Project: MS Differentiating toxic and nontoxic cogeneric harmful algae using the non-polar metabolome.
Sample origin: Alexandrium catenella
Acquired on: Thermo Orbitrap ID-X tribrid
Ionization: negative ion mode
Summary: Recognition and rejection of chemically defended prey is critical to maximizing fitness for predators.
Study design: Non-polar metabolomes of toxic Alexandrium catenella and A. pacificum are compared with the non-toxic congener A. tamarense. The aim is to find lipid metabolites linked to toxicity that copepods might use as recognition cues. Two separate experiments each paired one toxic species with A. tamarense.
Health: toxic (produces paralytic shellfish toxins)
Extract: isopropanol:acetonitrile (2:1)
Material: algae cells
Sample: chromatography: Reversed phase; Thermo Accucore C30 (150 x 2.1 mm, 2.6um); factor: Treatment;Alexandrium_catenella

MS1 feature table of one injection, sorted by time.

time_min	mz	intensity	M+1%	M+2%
1.79	243.197	9.9e4	-	-
1.79	707.365	9.5e4	-	-
1.79	447.221	8.9e4	-	-
1.80	520.350	1.8e5	-	-
1.80	1054.513	1.2e5	-	-
1.81	1051.549	2.9e5	-	-
1.81	481.258	2.4e5	18	-
1.81	1023.517	2.2e5	-	-
1.81	1039.512	1.7e5	-	-
1.81	367.216	1.2e5	-	-
1.81	805.326	9.6e4	-	-
1.81	650.412	9.4e4	-	-
1.81	505.011	8.8e4	-	-
1.82	635.307	2.2e5	44	-
1.82	497.253	8.6e4	-	-
1.83	731.365	4.2e5	42	-
1.83	571.288	2.6e5	40	-
1.83	933.449	1.3e5	43	-
1.83	742.417	1.2e5	-	-
1.83	741.260	1.1e5	42	-
1.83	241.011	9.5e4	-	-
1.83	353.004	8.8e4	-	-
1.83	355.218	8.8e4	-	-
1.84	483.201	1.9e5	-	-
1.84	515.189	8.8e4	-	-
1.85	507.274	3.5e5	27	-
1.85	608.380	1.4e5	-	-
1.85	671.200	1.0e5	-	-
1.85	725.378	8.8e4	-	-
1.86	564.375	3.2e5	29	-
1.86	504.072	2.0e5	-	-
1.86	502.074	1.7e5	-	-
1.86	658.417	1.6e5	40	-
1.86	355.019	1.2e5	-	-
1.86	371.223	1.2e5	-	-
1.86	927.436	1.0e5	-	-
1.86	619.019	9.3e4	-	-
1.86	909.449	3.1e5	62	24
1.86	576.375	1.6e5	-	-
1.86	784.994	1.3e5	-	-
1.86	441.265	1.1e5	-	-
1.86	519.027	8.8e4	-	-
1.86	681.349	8.5e4	-	-
1.87	756.433	3.2e5	50	-
1.87	733.381	2.2e5	49	-
1.87	895.426	1.8e5	-	-
1.87	419.302	1.5e5	-	-
1.87	416.338	1.2e5	-	-
1.87	525.268	1.0e5	-	-
1.87	896.538	9.9e4	52	-
1.88	861.434	1.9e5	53	-
1.88	921.450	1.9e5	55	-
1.88	519.274	1.7e5	-	-
1.88	721.380	1.6e5	55	-
1.88	541.279	8.9e4	-	-
1.89	860.452	4.2e5	59	-
1.89	609.328	3.2e5	39	-
1.89	829.438	2.3e5	47	27
1.89	849.420	1.8e5	-	-
1.89	385.238	1.7e5	-	-
1.89	639.305	1.6e5	-	-
1.89	693.419	1.2e5	-	-
1.89	847.404	1.1e5	62	-
1.89	411.242	1.1e5	-	-
1.89	303.200	1.1e5	-	-
1.89	535.314	1.1e5	-	-
1.89	1003.491	1.0e5	-	-
1.89	295.228	8.8e4	-	-
1.89	680.368	8.5e4	-	-
1.90	889.442	1.5e5	-	-
1.90	893.410	9.9e4	-	-
1.91	923.465	4.2e5	58	13
1.91	935.465	3.1e5	62	-
1.91	411.254	2.0e5	-	-
1.91	687.176	1.8e5	-	-
1.91	690.407	1.6e5	32	-
1.91	973.426	1.4e5	74	-
1.91	971.411	1.3e5	63	-
1.91	891.457	1.2e5	-	-
1.91	716.423	1.0e5	-	-
1.91	711.487	9.0e4	-	-
1.91	865.415	8.8e4	-	-
1.92	767.493	2.5e5	38	-
1.92	1021.538	1.6e5	58	-
1.92	299.099	1.5e5	-	-
1.92	1151.636	1.4e5	60	-
1.92	737.446	1.4e5	-	-
1.92	1153.651	1.2e5	105	-
1.92	817.384	1.1e5	39	-
1.92	1263.360	9.9e4	122	-
1.92	423.195	9.4e4	-	-
1.92	777.374	9.1e4	-	-
1.93	397.238	3.7e5	34	-
1.93	963.386	2.9e5	87	29
1.93	383.223	2.8e5	21	-
1.93	737.172	2.0e5	34	-
1.93	717.396	2.0e5	-	-
1.93	681.419	1.8e5	40	-
1.93	455.244	1.2e5	-	-
1.93	1043.499	1.0e5	-	-
1.93	581.300	1.0e5	-	-
1.93	429.265	1.0e5	-	-
1.93	1247.365	9.6e4	77	75
1.93	861.455	9.6e4	-	-
1.94	264.161	2.6e5	-	-
1.94	170.833	2.1e5	-	-
1.94	367.231	2.0e5	-	-
1.94	172.830	1.8e5	-	-
1.94	483.274	1.6e5	-	-
1.94	407.187	1.3e5	-	-
1.94	1293.370	1.3e5	77	50
1.94	168.836	1.3e5	-	-
1.94	683.435	8.9e4	-	-
1.94	938.549	8.8e4	-	-
1.95	159.975	1.7e5	-	-
1.95	721.451	1.6e5	45	-
1.95	747.409	1.4e5	-	-
1.95	297.223	1.3e5	-	-
1.95	399.218	1.2e5	-	-
1.95	299.259	1.1e5	-	-
1.95	679.407	1.0e5	-	-
1.95	803.423	9.9e4	-	-
1.95	897.372	9.3e4	-	-
1.95	373.111	8.8e4	-	-
1.95	195.811	8.4e4	-	-
1.96	1051.549	3.3e5	81	-
1.96	536.345	2.8e5	27	-
1.96	273.187	2.1e5	-	-
1.96	417.211	1.6e5	-	-
1.96	425.270	1.5e5	42	-
1.96	969.556	1.4e5	59	-
1.96	646.380	1.4e5	-	-
1.96	745.381	1.1e5	-	-
1.96	667.337	1.0e5	-	-
1.97	735.462	1.5e5	-	-
1.97	353.215	1.4e5	-	-
1.97	1068.547	1.4e5	-	-
1.97	439.286	1.3e5	-	-
1.97	732.454	1.3e5	44	-
1.97	691.337	9.3e4	-	-
1.98	1158.552	3.6e5	78	44
1.98	300.992	1.1e5	-	-
1.98	1300.544	1.1e5	-	-
1.98	899.503	8.7e4	-	-
1.98	888.969	1.9e5	-	-
1.98	457.296	1.6e5	37	-
1.98	877.460	1.1e5	-	-
1.98	796.486	1.1e5	-	-
1.99	757.380	2.2e5	58	-
1.99	606.385	1.6e5	-	-
2.00	1513.099	3.7e5	86	48
2.00	505.302	1.7e5	-	-
2.00	447.064	1.0e5	-	-
2.01	476.302	2.3e5	-	-
2.01	1654.087	1.5e5	87	45
2.01	696.433	1.2e5	-	-
2.01	614.391	1.1e5	-	-
2.01	386.197	1.0e5	-	-
2.01	659.401	9.7e4	-	-
2.01	630.351	8.7e4	-	-
2.02	771.396	4.7e5	53	14
2.02	429.286	2.9e5	27	-
2.02	756.454	2.6e5	48	-
2.02	1091.720	1.7e5	-	-
2.02	1083.753	1.5e5	76	-
2.02	173.436	1.4e5	-	-
2.02	747.396	1.4e5	63	-
2.02	573.358	1.3e5	-	-
2.02	487.292	9.0e4	-	-
2.02	255.233	8.6e4	-	-
2.02	674.412	8.5e4	-	-
2.03	381.231	5.3e5	22	-
2.03	720.400	2.8e5	26	-
2.03	648.396	1.6e5	-	-
2.03	453.265	1.2e5	-	-
2.03	878.528	1.1e5	-	-
2.03	636.396	1.1e5	-	-
2.03	445.260	9.2e4	-	-
2.03	714.443	8.9e4	-	-
2.03	692.459	8.6e4	-	-
2.04	709.384	3.7e5	34	-
2.04	629.348	2.3e5	-	-
2.04	539.283	2.3e5	35	-
2.04	395.244	1.7e5	-	-
2.04	698.448	1.6e5	-	-
2.04	706.438	1.5e5	40	-
2.04	648.344	1.5e5	-	-
2.04	259.002	1.5e5	-	-
2.04	711.315	1.5e5	42	-
2.04	450.359	1.1e5	-	-
2.04	705.242	1.1e5	-	-
2.04	717.422	1.1e5	-	-
2.04	239.060	1.0e5	-	-
2.04	1053.556	9.0e4	-	-
2.05	705.352	2.7e5	31	-
2.05	886.468	2.0e5	-	-
2.05	700.428	1.9e5	-	-
2.05	759.396	1.8e5	47	-
2.05	370.202	1.1e5	-	-
2.05	607.269	1.1e5	-	-
